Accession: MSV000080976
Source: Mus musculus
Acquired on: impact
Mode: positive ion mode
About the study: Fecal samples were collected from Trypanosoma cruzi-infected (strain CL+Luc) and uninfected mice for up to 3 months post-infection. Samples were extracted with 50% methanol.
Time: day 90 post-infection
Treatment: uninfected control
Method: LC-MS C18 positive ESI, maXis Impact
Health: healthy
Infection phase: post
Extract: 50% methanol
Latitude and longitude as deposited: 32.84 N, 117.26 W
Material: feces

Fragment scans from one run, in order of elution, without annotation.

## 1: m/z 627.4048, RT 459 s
```text
89.065; 1
103.044; 1
103.080; 4
117.096; 3
131.075; 14
132.079; 2
175.136; 2
189.112; 1
201.099; 1
230.118; 1
231.109; 1
233.177; 1
247.157; 1
259.138; 1
305.197; 1
327.183; 1
403.231; 1
447.293; 1
487.327; 1
591.391; 19
591.896; 12
592.392; 7
592.889; 2
613.435; 1
623.876; 1
624.376; 2
627.402; 100
```

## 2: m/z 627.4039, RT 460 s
```text
103.045; 1
103.079; 1
115.080; 1
117.096; 4
131.075; 12
175.139; 2
189.119; 2
233.175; 1
313.203; 1
327.194; 1
345.190; 1
361.188; 1
385.223; 1
419.226; 1
567.363; 1
591.391; 18
591.896; 11
592.399; 5
592.895; 1
593.409; 1
598.404; 2
598.908; 1
617.379; 1
623.878; 1
624.373; 1
627.404; 100
```

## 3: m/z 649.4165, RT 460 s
```text
103.042; 1
103.080; 1
115.079; 1
117.096; 4
131.074; 7
132.079; 1
133.091; 1
175.139; 2
193.118; 1
233.183; 2
234.182; 1
327.187; 1
335.253; 1
347.172; 2
389.252; 1
613.404; 9
613.908; 8
614.408; 3
614.912; 1
620.414; 2
629.445; 1
646.429; 1
646.475; 1
647.442; 3
649.417; 100
```

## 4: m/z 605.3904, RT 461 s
```text
89.064; 1
95.091; 1
99.086; 1
103.043; 1
103.080; 2
115.081; 2
117.096; 2
131.074; 11
132.077; 1
145.107; 1
175.137; 2
176.138; 1
233.181; 3
277.221; 1
319.227; 1
385.227; 1
486.269; 1
569.290; 1
569.379; 20
569.883; 13
570.385; 7
570.881; 3
601.871; 1
602.356; 1
603.391; 2
605.390; 100
```

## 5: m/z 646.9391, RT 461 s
```text
99.086; 16
103.079; 16
115.079; 10
117.095; 67
118.100; 14
131.074; 89
133.093; 13
175.137; 26
189.119; 20
233.179; 35
313.204; 9
347.168; 13
371.239; 11
389.257; 14
505.347; 10
613.407; 100
613.908; 49
614.404; 22
620.414; 26
620.905; 12
621.420; 10
637.382; 10
643.434; 34
643.928; 17
644.416; 16
644.456; 12
645.380; 21
```

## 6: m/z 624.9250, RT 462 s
```text
81.036; 15
89.065; 17
99.087; 13
103.044; 20
108.092; 16
115.081; 18
117.095; 66
131.076; 88
157.126; 13
175.138; 43
186.128; 15
189.115; 15
193.119; 16
233.177; 19
361.186; 18
419.226; 18
477.271; 14
535.302; 13
540.006; 13
591.387; 100
591.893; 74
592.396; 32
593.352; 26
598.402; 31
598.901; 15
621.407; 29
621.900; 25
622.035; 75
623.029; 18
623.367; 20
```

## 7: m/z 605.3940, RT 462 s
```text
103.081; 2
117.095; 3
131.075; 9
157.124; 1
161.087; 1
175.137; 2
189.111; 1
193.117; 1
201.161; 1
233.179; 1
313.202; 1
429.277; 1
433.242; 1
443.265; 1
545.368; 1
569.381; 14
569.882; 6
570.385; 4
570.889; 1
576.392; 1
576.893; 1
602.058; 1
602.359; 1
603.379; 1
603.420; 1
605.391; 100
```

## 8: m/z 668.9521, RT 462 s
```text
87.050; 19
99.084; 12
103.044; 21
117.095; 55
131.076; 13
157.106; 17
157.127; 9
175.138; 70
186.125; 10
207.125; 13
233.178; 34
235.126; 9
255.160; 11
291.219; 8
331.206; 12
333.149; 11
389.250; 20
391.199; 14
447.295; 10
449.236; 17
505.337; 9
507.280; 12
565.317; 21
623.364; 12
635.382; 12
635.422; 21
635.913; 18
642.430; 29
642.930; 16
643.427; 10
664.939; 23
665.441; 100
665.938; 43
666.456; 9
667.401; 12
```

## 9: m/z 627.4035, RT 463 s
```text
87.048; 1
99.084; 1
103.044; 1
103.080; 1
108.091; 1
115.079; 1
117.096; 4
131.075; 2
147.069; 1
157.109; 1
175.136; 3
186.128; 1
233.177; 1
255.164; 1
303.142; 1
313.199; 1
331.212; 1
361.189; 1
371.246; 1
389.254; 1
419.226; 2
447.295; 1
477.270; 2
535.307; 1
591.392; 3
591.892; 2
592.387; 1
593.353; 1
598.402; 2
598.902; 1
599.405; 1
627.403; 100
```

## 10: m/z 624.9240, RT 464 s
```text
87.048; 16
103.044; 40
108.092; 15
115.079; 22
117.096; 100
131.075; 55
147.070; 15
157.107; 17
157.126; 20
175.137; 76
205.110; 18
233.179; 43
255.157; 16
303.145; 18
313.201; 29
331.210; 15
361.185; 32
371.240; 21
389.254; 24
419.229; 33
429.284; 14
447.293; 25
477.269; 38
487.327; 16
535.311; 39
591.398; 47
591.893; 37
593.350; 36
598.398; 47
598.906; 40
621.405; 39
621.898; 18
621.938; 14
622.030; 57
623.373; 21
```

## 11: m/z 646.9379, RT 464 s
```text
87.050; 25
99.085; 20
103.045; 37
103.080; 23
108.091; 17
117.096; 94
131.075; 45
157.109; 22
157.124; 20
163.100; 20
175.138; 100
186.128; 23
233.177; 41
289.129; 28
291.219; 23
313.202; 22
331.209; 23
347.167; 24
389.247; 30
405.213; 40
447.297; 23
463.247; 34
521.295; 19
579.334; 38
613.405; 58
613.909; 40
620.409; 40
620.903; 17
621.409; 21
637.379; 38
643.428; 76
643.930; 49
645.432; 33
```

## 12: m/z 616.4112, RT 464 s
```text
103.044; 59
115.079; 18
117.095; 77
131.075; 48
133.088; 31
147.070; 27
157.126; 23
175.136; 44
197.119; 14
205.110; 31
233.178; 18
303.144; 18
313.199; 16
361.185; 52
419.228; 55
420.236; 18
477.270; 55
478.269; 18
535.306; 48
536.318; 15
576.879; 21
593.355; 49
594.357; 21
612.882; 39
613.375; 100
613.444; 30
613.878; 68
614.382; 22
614.446; 30
614.881; 19
```

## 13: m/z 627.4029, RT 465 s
```text
87.050; 1
99.085; 1
103.044; 2
115.079; 1
117.095; 4
131.075; 1
157.108; 1
157.127; 1
175.137; 2
205.112; 1
233.179; 1
255.158; 1
303.143; 1
313.201; 1
331.213; 1
361.187; 1
371.241; 1
389.254; 1
419.226; 2
447.294; 1
477.267; 1
535.309; 2
536.315; 1
591.393; 1
591.893; 1
593.356; 1
598.397; 2
598.906; 1
599.410; 1
627.403; 100
```

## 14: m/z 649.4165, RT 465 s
```text
81.037; 1
87.049; 1
99.086; 1
103.043; 2
108.091; 1
115.080; 1
117.095; 4
131.075; 1
157.107; 1
157.127; 1
175.137; 3
186.131; 1
233.179; 1
289.127; 1
313.199; 2
331.206; 1
347.172; 2
371.245; 1
389.255; 1
405.208; 2
447.290; 1
463.248; 2
464.259; 1
505.334; 1
521.298; 1
579.338; 1
613.395; 2
613.869; 1
613.904; 1
614.397; 1
620.414; 3
620.912; 2
621.417; 1
637.379; 2
647.431; 1
649.416; 100
```

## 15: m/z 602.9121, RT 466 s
```text
87.049; 22
99.086; 31
103.044; 57
108.091; 21
115.080; 29
117.096; 95
131.075; 32
157.107; 24
157.127; 50
175.137; 100
186.128; 24
233.178; 49
291.223; 20
313.198; 23
317.159; 21
331.215; 18
371.246; 19
375.199; 49
389.251; 20
433.244; 47
434.246; 15
447.291; 15
491.282; 50
549.317; 35
569.379; 61
569.883; 42
570.381; 15
576.389; 60
576.884; 41
577.390; 21
599.401; 32
601.361; 27
```

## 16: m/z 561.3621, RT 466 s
```text
81.035; 1
103.079; 1
117.096; 3
131.075; 8
189.114; 1
259.142; 1
313.203; 1
327.182; 1
331.211; 1
345.188; 1
389.251; 1
403.236; 1
447.296; 1
461.272; 1
505.339; 1
519.306; 1
525.353; 43
525.855; 26
526.357; 9
526.859; 2
558.023; 1
558.361; 2
559.373; 1
561.363; 100
```

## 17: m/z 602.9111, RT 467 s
```text
87.050; 28
99.084; 28
103.044; 70
115.078; 18
117.096; 95
131.073; 21
157.108; 29
157.127; 29
161.087; 26
175.137; 92
233.179; 31
255.163; 23
313.199; 19
317.160; 37
331.211; 33
371.242; 18
375.202; 43
389.253; 46
429.285; 16
433.240; 62
434.247; 23
447.293; 18
491.277; 41
549.325; 67
550.326; 30
569.380; 28
569.879; 26
576.389; 100
576.892; 39
577.388; 23
599.396; 23
599.900; 24
601.361; 16
```

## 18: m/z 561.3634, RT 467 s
```text
103.080; 1
117.096; 2
131.074; 6
175.139; 1
230.121; 2
259.140; 1
331.213; 1
345.193; 1
389.252; 2
403.231; 1
429.290; 1
447.298; 1
448.295; 1
461.275; 1
519.319; 1
525.277; 1
525.353; 44
525.854; 25
526.358; 10
526.854; 2
558.021; 2
558.356; 5
558.694; 2
559.020; 1
559.363; 4
561.362; 100
```

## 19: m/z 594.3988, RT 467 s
```text
87.051; 15
99.085; 14
103.044; 92
103.080; 16
115.080; 22
117.095; 68
131.076; 20
157.126; 15
161.086; 45
175.116; 13
175.138; 26
219.128; 32
233.178; 18
277.224; 42
317.161; 20
357.185; 14
375.198; 40
376.202; 24
389.258; 16
433.243; 100
434.251; 21
491.283; 95
492.274; 16
549.328; 78
554.854; 29
555.363; 24
561.361; 34
561.869; 19
590.871; 32
591.366; 98
591.878; 35
592.375; 32
```

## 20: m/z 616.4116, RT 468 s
```text
87.050; 11
89.067; 15
99.087; 18
103.042; 28
117.095; 50
119.073; 14
131.074; 27
147.068; 11
157.128; 25
175.138; 53
205.110; 19
233.179; 17
285.132; 11
313.202; 15
361.180; 34
419.223; 43
477.268; 43
535.309; 33
576.868; 11
591.323; 14
593.351; 52
594.361; 13
612.877; 22
613.373; 100
613.875; 62
614.375; 38
614.451; 25
```

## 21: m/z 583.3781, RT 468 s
```text
87.050; 1
99.086; 1
108.090; 1
115.079; 2
117.060; 1
117.096; 4
131.076; 2
175.137; 1
233.177; 1
291.219; 1
313.197; 1
331.181; 2
347.184; 1
371.242; 1
389.218; 2
389.255; 1
447.272; 1
505.304; 1
547.364; 3
547.868; 2
548.360; 1
554.371; 5
554.877; 3
555.383; 1
563.341; 1
583.377; 100
```

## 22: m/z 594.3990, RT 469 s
```text
81.076; 14
87.049; 19
103.044; 37
115.080; 25
117.095; 78
119.092; 15
131.074; 36
157.127; 23
161.084; 15
175.137; 37
233.180; 17
277.220; 32
317.163; 25
375.204; 65
389.256; 16
433.242; 68
434.245; 19
491.285; 49
492.285; 17
532.680; 15
549.326; 64
550.328; 24
554.854; 16
561.368; 35
561.862; 17
562.367; 20
590.869; 29
591.367; 100
591.872; 50
592.366; 22
```

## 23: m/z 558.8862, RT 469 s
```text
117.097; 10
131.075; 24
175.136; 7
186.126; 3
259.138; 3
313.200; 4
331.212; 4
371.236; 3
385.217; 3
389.259; 4
403.228; 4
447.291; 5
461.273; 4
525.293; 5
525.352; 100
525.856; 50
526.359; 9
526.864; 5
555.361; 3
555.838; 3
555.874; 3
556.361; 5
557.373; 5
```

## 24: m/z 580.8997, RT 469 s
```text
81.036; 11
87.050; 20
99.085; 16
103.079; 13
115.080; 11
117.059; 26
117.096; 69
131.076; 22
157.127; 12
175.137; 61
186.126; 16
233.177; 39
255.160; 12
291.221; 13
313.199; 23
331.179; 21
371.246; 11
389.217; 30
389.252; 21
447.258; 35
448.255; 12
505.296; 34
547.367; 47
547.875; 16
554.376; 100
554.878; 58
555.382; 13
563.342; 32
577.898; 16
578.027; 12
579.352; 11
```

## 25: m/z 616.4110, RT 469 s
```text
87.050; 17
99.086; 21
103.041; 31
115.080; 15
117.095; 34
125.103; 12
131.077; 33
133.100; 12
147.070; 24
157.127; 12
175.139; 36
233.177; 17
361.185; 19
419.224; 32
477.267; 26
478.282; 11
535.310; 33
536.310; 12
557.369; 21
557.694; 21
583.369; 12
593.351; 21
612.884; 34
613.317; 14
613.377; 100
613.443; 54
613.876; 45
614.372; 35
614.448; 16
```

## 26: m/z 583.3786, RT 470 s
```text
87.048; 1
99.086; 1
115.083; 1
117.060; 2
117.095; 3
131.078; 1
175.136; 2
233.181; 1
313.203; 1
331.178; 2
331.211; 1
371.248; 1
389.219; 2
390.219; 1
447.261; 2
487.327; 1
505.301; 1
547.365; 1
547.867; 1
554.378; 6
554.874; 3
555.380; 1
563.343; 1
583.378; 100
```

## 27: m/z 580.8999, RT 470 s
```text
99.087; 10
117.060; 19
117.096; 47
131.074; 10
157.107; 12
175.137; 42
186.130; 8
233.179; 19
255.160; 9
291.221; 8
313.199; 22
331.179; 19
331.207; 15
371.244; 9
389.218; 35
390.222; 10
429.286; 9
447.258; 36
505.308; 24
506.305; 12
545.369; 16
547.360; 11
547.873; 13
554.378; 100
554.874; 52
555.378; 10
563.344; 25
564.349; 8
577.390; 19
577.877; 8
579.361; 11
```

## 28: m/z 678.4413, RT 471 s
```text
99.087; 1
103.078; 3
108.091; 1
115.078; 2
117.097; 5
131.075; 16
132.077; 2
133.092; 1
175.136; 3
189.119; 1
193.119; 1
230.121; 2
233.180; 2
247.158; 2
255.164; 1
371.241; 1
403.233; 2
642.427; 13
642.933; 8
643.427; 4
643.928; 2
674.908; 1
675.422; 1
676.425; 7
678.438; 100
```

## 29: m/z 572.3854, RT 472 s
```text
99.086; 25
115.081; 28
117.059; 95
117.096; 59
131.076; 19
157.126; 21
175.100; 28
175.137; 43
233.176; 22
313.165; 30
313.210; 31
331.175; 25
331.213; 31
332.177; 15
371.205; 28
371.240; 26
389.217; 84
389.257; 17
390.217; 41
447.260; 100
448.262; 26
505.297; 92
506.299; 37
513.666; 16
532.842; 18
563.341; 89
564.341; 36
568.845; 23
569.317; 19
569.366; 43
569.856; 23
570.367; 24
```

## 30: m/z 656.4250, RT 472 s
```text
81.038; 1
99.088; 1
103.080; 2
117.094; 3
131.074; 8
157.108; 1
175.136; 4
193.120; 1
233.176; 2
259.138; 1
291.214; 1
331.212; 1
371.239; 1
389.252; 1
419.225; 1
596.389; 1
620.346; 1
620.414; 12
620.918; 6
621.419; 3
621.916; 1
627.424; 1
651.400; 1
653.396; 1
656.424; 100
```

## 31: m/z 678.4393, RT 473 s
```text
87.050; 1
103.045; 2
108.090; 1
115.080; 1
117.096; 7
131.075; 6
132.079; 1
157.128; 1
175.136; 3
186.127; 1
189.117; 1
233.180; 1
313.203; 1
345.191; 1
347.166; 1
389.257; 1
429.283; 1
447.297; 1
463.258; 1
487.328; 1
521.293; 1
579.338; 1
642.429; 5
642.925; 3
643.433; 1
649.441; 1
675.455; 1
676.417; 3
678.438; 100
```

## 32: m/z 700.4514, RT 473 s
```text
87.049; 1
99.085; 2
103.045; 1
115.079; 1
117.095; 6
118.100; 1
131.074; 3
133.088; 1
157.108; 1
157.125; 1
158.079; 1
175.137; 5
177.117; 1
186.128; 2
233.181; 1
255.162; 1
313.201; 1
331.206; 1
333.154; 1
371.243; 1
389.250; 1
391.196; 2
447.295; 1
449.238; 2
505.337; 1
507.282; 2
565.319; 1
566.317; 1
623.362; 1
664.440; 2
664.948; 1
671.448; 1
671.951; 1
681.402; 2
682.403; 1
700.450; 100
```

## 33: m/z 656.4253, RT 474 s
```text
99.085; 1
103.043; 1
103.080; 1
115.079; 1
117.096; 5
131.074; 3
132.078; 1
133.088; 1
157.123; 1
175.136; 4
186.131; 1
233.178; 2
313.202; 1
361.186; 1
389.253; 1
419.224; 2
447.292; 1
477.276; 1
487.323; 1
505.332; 1
535.307; 2
593.354; 1
596.063; 1
620.415; 4
620.916; 2
621.420; 1
627.416; 1
627.929; 1
651.391; 1
656.422; 100
```

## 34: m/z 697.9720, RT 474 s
```text
87.050; 15
99.086; 14
103.044; 15
115.080; 9
117.096; 65
131.075; 18
133.091; 9
157.108; 13
157.124; 15
175.136; 52
176.141; 9
186.126; 16
215.150; 9
233.178; 42
235.118; 10
275.110; 9
313.200; 11
333.155; 11
371.239; 10
389.252; 21
391.193; 12
447.293; 12
449.242; 16
507.275; 14
565.320; 21
623.363; 20
664.437; 14
664.943; 15
665.440; 10
671.449; 23
671.951; 16
681.401; 17
693.957; 11
694.465; 100
694.970; 36
695.467; 16
```

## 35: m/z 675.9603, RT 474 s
```text
87.048; 22
99.087; 22
103.043; 24
108.090; 17
115.079; 20
117.096; 100
131.074; 23
133.090; 16
157.109; 20
157.125; 26
175.136; 99
186.122; 15
233.177; 51
291.219; 13
313.197; 20
347.172; 19
389.254; 22
405.208; 22
447.295; 23
463.252; 26
505.338; 12
521.294; 25
579.333; 30
637.374; 42
638.378; 13
642.430; 32
642.931; 28
649.439; 39
649.937; 20
650.431; 12
672.450; 61
672.951; 29
673.446; 17
```

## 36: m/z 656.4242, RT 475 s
```text
81.037; 1
87.050; 1
99.084; 1
103.044; 2
108.091; 1
115.079; 1
117.096; 4
131.074; 2
147.071; 1
175.136; 4
176.140; 1
186.128; 1
233.177; 1
313.199; 1
331.213; 1
361.186; 2
371.241; 1
389.252; 1
419.224; 2
420.228; 1
447.295; 1
477.269; 2
505.337; 1
535.311; 1
593.353; 1
594.358; 1
620.412; 2
620.913; 1
621.415; 1
627.420; 2
627.923; 1
628.422; 1
651.393; 2
652.400; 1
656.424; 100
```

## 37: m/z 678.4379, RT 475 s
```text
81.036; 1
87.050; 1
99.086; 1
103.045; 1
117.095; 4
131.076; 1
133.091; 1
157.107; 1
157.128; 1
175.137; 4
186.129; 1
194.107; 1
233.178; 2
234.180; 1
255.160; 1
291.219; 1
313.203; 2
331.210; 1
347.173; 2
389.254; 1
405.213; 2
447.295; 1
463.255; 2
521.292; 2
579.331; 2
637.377; 2
638.386; 1
642.428; 1
642.933; 1
649.431; 2
649.940; 1
650.441; 1
661.450; 1
675.444; 1
678.437; 100
```

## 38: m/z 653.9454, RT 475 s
```text
87.050; 18
99.086; 25
103.044; 43
108.089; 17
115.080; 17
117.096; 100
131.073; 20
147.068; 15
157.109; 25
175.136; 77
186.129; 20
205.110; 25
233.178; 41
303.146; 14
313.203; 16
331.211; 22
361.183; 31
389.255; 30
419.226; 36
447.290; 14
477.266; 34
487.325; 12
505.339; 17
535.309; 39
593.351; 33
620.415; 20
620.923; 11
621.418; 14
627.420; 47
627.921; 29
650.433; 34
650.939; 23
651.395; 45
```

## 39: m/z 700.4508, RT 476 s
```text
87.051; 1
99.083; 1
101.100; 1
103.044; 2
108.091; 1
115.081; 1
117.096; 5
131.075; 2
157.107; 1
158.080; 1
175.136; 4
176.141; 1
186.128; 2
233.176; 2
313.202; 2
331.209; 1
371.242; 1
389.253; 2
391.197; 2
447.292; 1
449.240; 2
487.326; 1
505.341; 1
507.285; 1
563.377; 1
565.319; 2
623.368; 2
664.399; 1
664.433; 1
671.450; 2
671.957; 2
672.450; 1
681.403; 2
682.411; 1
700.451; 100
```

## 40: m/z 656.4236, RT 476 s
```text
87.049; 1
99.086; 1
103.044; 2
115.081; 1
117.096; 3
131.075; 1
157.107; 1
157.126; 1
175.136; 3
186.126; 1
205.112; 1
233.179; 1
255.158; 1
303.142; 1
313.200; 1
331.212; 1
361.186; 1
371.242; 1
389.253; 1
419.227; 2
429.282; 1
447.293; 1
477.271; 2
478.268; 1
505.333; 1
535.309; 2
593.353; 2
594.360; 1
620.414; 1
620.915; 1
627.420; 2
627.921; 1
628.427; 1
651.394; 2
652.401; 1
656.424; 100
```
